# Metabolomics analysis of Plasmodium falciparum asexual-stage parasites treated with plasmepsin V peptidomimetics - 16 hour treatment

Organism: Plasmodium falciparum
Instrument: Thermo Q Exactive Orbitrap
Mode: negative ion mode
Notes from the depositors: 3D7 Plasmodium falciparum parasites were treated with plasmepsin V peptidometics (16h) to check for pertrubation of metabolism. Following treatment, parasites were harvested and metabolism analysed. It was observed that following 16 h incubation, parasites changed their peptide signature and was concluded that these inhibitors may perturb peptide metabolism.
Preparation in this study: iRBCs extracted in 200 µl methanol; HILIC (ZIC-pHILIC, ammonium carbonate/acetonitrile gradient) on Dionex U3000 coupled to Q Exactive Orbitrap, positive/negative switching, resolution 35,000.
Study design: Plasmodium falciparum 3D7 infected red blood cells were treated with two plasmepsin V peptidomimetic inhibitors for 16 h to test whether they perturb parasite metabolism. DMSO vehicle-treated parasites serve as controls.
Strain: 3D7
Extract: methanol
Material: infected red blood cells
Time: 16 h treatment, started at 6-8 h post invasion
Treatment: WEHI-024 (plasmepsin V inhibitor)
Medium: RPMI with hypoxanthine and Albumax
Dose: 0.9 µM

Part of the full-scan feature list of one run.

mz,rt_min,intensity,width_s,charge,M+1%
746.757,0.08,7.1e4,9,-,-
1120.632,0.09,8.3e4,12,-,-
1001.334,0.11,7.3e4,6,-,-
400.814,0.12,5.6e4,6,-,-
939.706,0.14,6.7e4,17,-,-
1085.309,0.16,8.2e4,13,-,-
979.344,0.16,6.4e4,7,-,-
961.690,0.16,5.6e4,10,-,-
864.740,0.17,1.0e5,12,-,-
878.212,0.20,6.6e4,15,-,-
917.723,0.20,5.6e4,15,-,-
736.798,0.22,1.3e5,4,-,-
100.975,0.22,6.0e4,7,-,-
579.277,0.22,5.6e4,11,-,-
972.685,0.23,7.8e4,7,-,-
652.790,0.23,7.2e4,9,-,-
683.774,0.23,6.9e4,19,-,-
1001.333,0.25,1.0e5,8,-,-
641.825,0.25,7.2e4,9,-,-
683.820,0.25,6.7e4,11,-,-
1037.657,0.25,6.6e4,21,-,-
171.139,0.27,7.9e4,10,-,-
188.968,0.28,1.0e5,9,-,-
325.904,0.28,8.2e4,10,-,-
188.916,0.28,8.2e4,6,-,-
228.901,0.28,5.6e4,9,-,-
100.979,0.30,7.9e4,12,-,-
1003.672,0.32,1.1e5,17,-,-
228.969,0.32,5.8e4,9,-,-
269.928,0.32,5.7e4,8,-,-
898.711,0.33,9.4e4,7,-,-
294.869,0.33,7.5e4,9,-,-
803.075,0.35,6.6e4,5,-,-
932.698,0.35,6.3e4,6,-,-
655.291,0.35,6.1e4,12,-,-
972.685,0.35,5.8e4,12,-,-
931.193,0.36,6.7e4,12,-,-
772.749,0.38,5.8e4,7,-,-
227.167,0.38,5.6e4,10,-,-
250.036,0.40,5.2e4,15,-,-
1142.617,0.41,1.2e5,6,-,-
738.113,0.41,9.2e4,11,-,-
906.735,0.41,6.4e4,13,-,-
1085.309,0.41,5.7e4,9,-,-
686.781,0.41,5.3e4,11,-,-
1037.156,0.41,5.1e4,13,-,-
188.911,0.43,1.2e5,6,-,-
228.894,0.43,1.1e5,9,-,-
228.976,0.43,9.0e4,5,-,-
100.975,0.43,7.5e4,6,-,-
730.784,0.43,7.2e4,10,-,-
193.123,0.43,6.5e4,9,-,-
294.849,0.43,5.9e4,9,-,-
123.902,0.44,1.3e5,11,-,-
842.766,0.44,6.3e4,28,-,-
739.264,0.46,9.4e4,13,-,-
864.736,0.46,8.1e4,18,-,-
294.938,0.46,7.6e4,13,-,-
811.763,0.46,7.6e4,18,-,-
666.782,0.46,7.5e4,7,-,-
984.173,0.46,6.4e4,5,-,-
754.419,0.46,5.9e4,16,-,-
719.096,0.46,5.7e4,5,-,-
758.782,0.48,1.0e5,8,-,-
224.166,0.48,8.6e4,26,-,-
580.814,0.48,7.3e4,4,-,-
1120.633,0.48,6.0e4,11,-,-
560.317,0.49,8.7e4,4,-,-
1015.674,0.49,7.9e4,8,-,-
557.842,0.51,1.1e5,6,-,-
792.747,0.51,8.1e4,6,-,-
188.916,0.51,7.1e4,5,-,-
820.782,0.52,6.6e4,7,-,-
992.688,0.52,6.0e4,14,-,-
579.276,0.52,5.4e4,19,-,-
357.907,0.54,6.2e4,5,-,-
853.755,0.54,5.9e4,15,-,-
122.977,0.56,9.2e4,13,-,-
724.773,0.56,6.8e4,10,-,-
705.798,0.57,8.9e4,10,-,-
165.019,0.57,7.9e4,21,-,-
683.775,0.59,8.0e4,11,-,-
100.992,0.59,7.4e4,15,-,-
94.981,0.60,1.6e5,24,-,-
739.262,0.60,9.6e4,6,-,-
979.345,0.60,8.9e4,10,-,-
686.780,0.60,7.7e4,5,-,-
719.432,0.60,6.2e4,5,-,-
683.818,0.62,8.3e4,7,-,-
103.413,0.62,5.2e4,18,-,-
652.815,0.63,9.2e4,15,-,-
420.877,0.65,8.3e4,9,-,-
1056.655,0.65,5.9e4,6,-,-
614.803,0.67,9.2e4,5,-,-
939.707,0.67,8.2e4,11,-,-
146.025,0.67,5.7e4,5,-,-
767.750,0.68,6.6e4,7,-,-
769.772,0.70,1.0e5,5,-,-
580.813,0.70,5.8e4,8,-,-
845.231,0.71,1.2e5,6,-,-
1001.335,0.71,7.7e4,16,-,-
124.002,0.71,7.4e4,5,-,-
727.780,0.71,6.9e4,16,-,-
277.145,0.71,6.6e4,9,-,-
560.817,0.71,6.1e4,18,-,-
972.684,0.73,7.2e4,8,-,-
1085.305,0.73,7.2e4,12,-,-
917.725,0.73,6.6e4,8,-,-
274.926,0.73,6.0e4,30,-,-
188.908,0.75,9.9e4,8,-,-
580.315,0.75,9.1e4,17,-,-
661.451,0.75,8.8e4,34,-,-
233.103,0.75,8.7e4,6,-,-
188.963,0.75,8.2e4,7,-,-
100.979,0.75,8.0e4,11,-,-
652.792,0.75,8.0e4,13,-,-
325.905,0.75,6.1e4,6,-,-
1116.639,0.76,6.8e4,7,-,-
961.694,0.76,5.5e4,17,-,-
817.398,0.78,8.2e4,8,-,-
178.096,0.78,5.9e4,13,-,-
121.030,0.78,5.4e4,7,-,-
878.211,0.79,7.7e4,14,-,-
732.430,0.81,5.9e4,16,-,-
236.105,0.81,5.8e4,9,-,-
560.317,0.86,1.4e5,6,-,-
100.979,0.86,9.4e4,8,-,-
792.246,0.86,8.7e4,21,-,-
141.982,0.86,7.1e4,10,-,-
633.299,0.86,7.0e4,6,-,-
767.750,0.86,5.8e4,7,-,-
845.731,0.86,5.7e4,16,-,-
228.908,0.87,1.6e5,24,-,-
739.762,0.87,1.2e5,9,-,-
813.736,0.87,1.1e5,24,-,-
641.825,0.87,9.4e4,4,-,-
747.791,0.89,1.3e5,8,-,-
294.869,0.89,8.1e4,15,-,-
878.711,0.89,5.6e4,10,-,-
188.969,0.91,1.5e5,6,-,-
666.281,0.91,1.1e5,19,-,-
939.702,0.91,6.2e4,5,-,-
228.886,0.91,5.4e4,9,-,-
184.997,0.91,5.2e4,13,-,-
294.960,0.91,5.2e4,9,-,-
789.406,0.92,1.9e5,11,-,-
686.280,0.92,1.3e5,6,-,-
898.210,0.92,8.8e4,10,-,-
163.964,0.92,7.6e4,14,-,-
206.047,0.92,6.8e4,7,-,-
269.928,0.92,6.5e4,10,-,-
228.913,0.94,8.6e4,5,-,-
772.747,0.94,8.3e4,11,-,-
917.722,0.94,6.0e4,7,-,-
931.193,0.94,6.0e4,21,-,-
643.800,0.95,1.2e5,7,-,-
188.916,0.95,1.0e5,37,-,-
325.904,0.95,8.7e4,7,-,-
783.464,0.95,8.5e4,17,-,-
294.938,0.95,6.9e4,7,-,-
1015.672,0.95,6.4e4,6,-,-
297.153,0.95,5.6e4,16,-,-
188.971,0.97,1.3e5,4,-,-
652.816,0.97,8.9e4,8,-,-
122.977,0.97,8.1e4,10,-,-
557.295,0.97,8.0e4,17,-,-
853.755,0.97,7.0e4,8,-,-
250.037,0.97,6.3e4,7,-,-
782.077,0.97,6.1e4,4,-,-
904.764,0.97,6.0e4,9,-,-
557.842,0.99,8.6e4,13,-,-
122.984,0.99,7.6e4,10,-,-
730.785,0.99,6.7e4,11,-,-
700.484,0.99,6.1e4,11,-,-
873.381,1.00,1.4e5,19,-,-
1120.627,1.00,9.4e4,4,-,-
228.901,1.00,9.4e4,17,-,-
495.842,1.02,1.4e5,13,-,-
716.790,1.02,1.0e5,8,-,-
972.684,1.02,9.1e4,13,-,-
1049.984,1.03,7.7e4,11,-,-
789.784,1.03,7.5e4,9,-,-
710.120,1.03,7.2e4,9,-,-
560.818,1.03,6.0e4,17,-,-
944.022,1.05,1.2e5,7,-,-
772.247,1.05,1.1e5,15,-,-
992.689,1.05,5.9e4,10,-,-
487.305,1.06,8.9e4,10,-,-
724.775,1.06,8.4e4,10,-,-
100.979,1.06,7.7e4,7,-,-
652.789,1.06,6.7e4,6,-,-
633.798,1.06,5.3e4,8,-,-
228.908,1.08,1.2e5,5,-,-
767.751,1.08,6.6e4,10,-,-
613.299,1.10,1.7e5,4,-,-
122.958,1.10,8.0e4,11,-,-
719.097,1.10,5.7e4,19,-,-
281.250,1.10,5.3e4,8,-,-
652.819,1.11,1.2e5,7,-,-
769.774,1.11,1.0e5,10,-,-
